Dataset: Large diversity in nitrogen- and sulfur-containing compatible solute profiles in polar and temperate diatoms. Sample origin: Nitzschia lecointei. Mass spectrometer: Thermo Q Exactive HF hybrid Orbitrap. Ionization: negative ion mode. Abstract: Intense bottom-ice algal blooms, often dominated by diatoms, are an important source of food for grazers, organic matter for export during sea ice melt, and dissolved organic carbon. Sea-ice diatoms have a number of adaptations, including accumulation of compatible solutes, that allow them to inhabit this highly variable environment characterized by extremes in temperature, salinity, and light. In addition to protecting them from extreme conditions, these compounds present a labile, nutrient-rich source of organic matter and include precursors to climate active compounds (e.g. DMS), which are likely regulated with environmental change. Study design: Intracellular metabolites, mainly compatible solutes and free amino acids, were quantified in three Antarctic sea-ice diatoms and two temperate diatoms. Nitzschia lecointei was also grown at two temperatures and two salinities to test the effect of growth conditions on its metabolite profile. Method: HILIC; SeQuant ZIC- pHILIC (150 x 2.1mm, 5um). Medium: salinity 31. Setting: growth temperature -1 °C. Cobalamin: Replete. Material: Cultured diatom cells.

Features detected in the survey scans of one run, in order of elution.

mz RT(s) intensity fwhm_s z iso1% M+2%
172.121 341 1.4e5 24 - - -
114.935 343 5.2e5 9 - - -
60.958 343 2.1e5 9 - - -
227.438 343 2.0e5 12 - - -
91.039 344 1.5e5 15 - - -
339.904 347 3.0e5 19 - - -
87.008 347 8.8e4 8 - - -
61.027 348 3.0e5 38 - - -
167.057 348 1.0e5 15 - - -
129.055 348 9.1e4 9 - - -
60.947 349 2.8e5 6 - - -
214.081 349 2.5e5 10 - - -
154.947 350 1.1e5 14 - - -
146.024 352 1.0e5 15 - - -
95.024 353 1.3e5 9 - - -
160.061 354 4.6e5 26 - - -
96.976 354 3.0e5 65 - - -
227.435 354 1.8e5 24 - - -
61.008 354 1.2e5 7 - - -
111.019 355 1.5e5 29 - - -
72.992 355 1.2e5 9 - - -
96.008 355 1.1e5 11 - - -
61.017 357 6.1e5 10 - - -
73.028 357 1.5e5 17 - - -
150.016 358 1.6e5 26 - - -
101.023 358 1.0e5 13 - - -
132.056 359 5.2e5 6 - - -
121.051 359 3.2e5 9 - - -
159.067 359 2.1e5 8 - - -
112.998 359 1.3e5 8 - - -
107.035 360 6.8e5 5 - - -
91.029 360 5.9e5 5 - - -
136.051 360 3.0e5 8 - - -
105.045 360 2.8e5 3 - - -
118.040 360 2.4e5 8 - - -
148.051 360 2.2e5 8 - - -
81.045 360 2.1e5 14 - - -
163.062 360 2.0e5 14 - - -
157.012 360 1.1e5 7 - - -
164.035 361 1.1e5 9 - - -
111.055 361 1.0e5 13 - - -
101.060 362 1.3e5 14 - - -
206.163 362 1.0e5 25 - - -
163.896 362 9.0e4 6 - - -
254.882 363 1.6e5 10 - - -
88.003 363 1.3e5 5 - - -
114.019 363 1.1e5 18 - - -
117.928 363 1.1e5 6 - - -
129.055 363 8.5e4 5 - - -
61.115 364 4.6e5 19 - - -
60.869 364 4.5e5 31 - - -
140.918 364 3.7e5 5 - - -
63.999 364 1.4e5 13 - - -
132.056 365 5.3e5 4 - - -
171.011 365 4.4e5 233 - - -
60.974 365 1.8e5 18 - - -
220.767 365 1.3e5 8 - - -
239.140 365 9.4e4 9 - - -
114.935 365 5.5e5 24 - - -
222.765 365 2.4e5 44 - - -
252.884 366 1.6e5 15 - - -
100.984 366 1.3e5 22 - - -
283.637 366 9.4e4 16 - - -
305.679 368 5.0e5 77 - - -
184.822 368 3.3e5 50 - - -
112.998 368 1.3e5 40 - - -
180.826 369 3.8e5 48 - - -
135.944 369 2.4e5 92 - - -
118.040 369 2.2e5 8 - - -
138.066 369 9.4e4 13 - - -
82.040 370 6.1e5 3 - - -
92.024 370 3.9e5 5 - - -
68.013 370 3.4e5 5 - - -
214.081 370 2.8e5 21 - - -
110.035 370 2.4e5 6 - - -
131.035 370 2.2e5 5 - - -
89.023 372 1.1e5 12 - - -
88.003 372 8.9e4 7 - - -
114.935 373 5.2e5 8 - - -
95.979 373 4.1e5 240 - - -
218.896 373 1.3e5 5 - - -
214.079 374 2.4e5 17 - - -
304.681 374 1.0e5 8 - - -
137.940 375 1.9e5 6 - - -
115.039 375 1.7e5 32 - - -
121.028 375 1.4e5 33 - - -
132.056 377 6.0e5 5 - - -
107.043 377 3.2e5 7 - - -
134.035 377 2.7e5 6 - - -
124.990 378 2.8e5 17 - - -
227.201 378 1.7e5 48 - - -
203.903 379 2.0e5 36 - - -
61.027 379 2.3e5 9 - - -
223.894 379 1.3e5 21 - - -
101.060 380 1.5e5 58 - - -
196.028 380 1.4e5 29 - - -
471.864 381 2.1e5 41 - - -
61.017 382 4.0e5 20 - - -
205.900 382 4.0e5 27 - - -
61.004 383 3.7e5 26 - - -
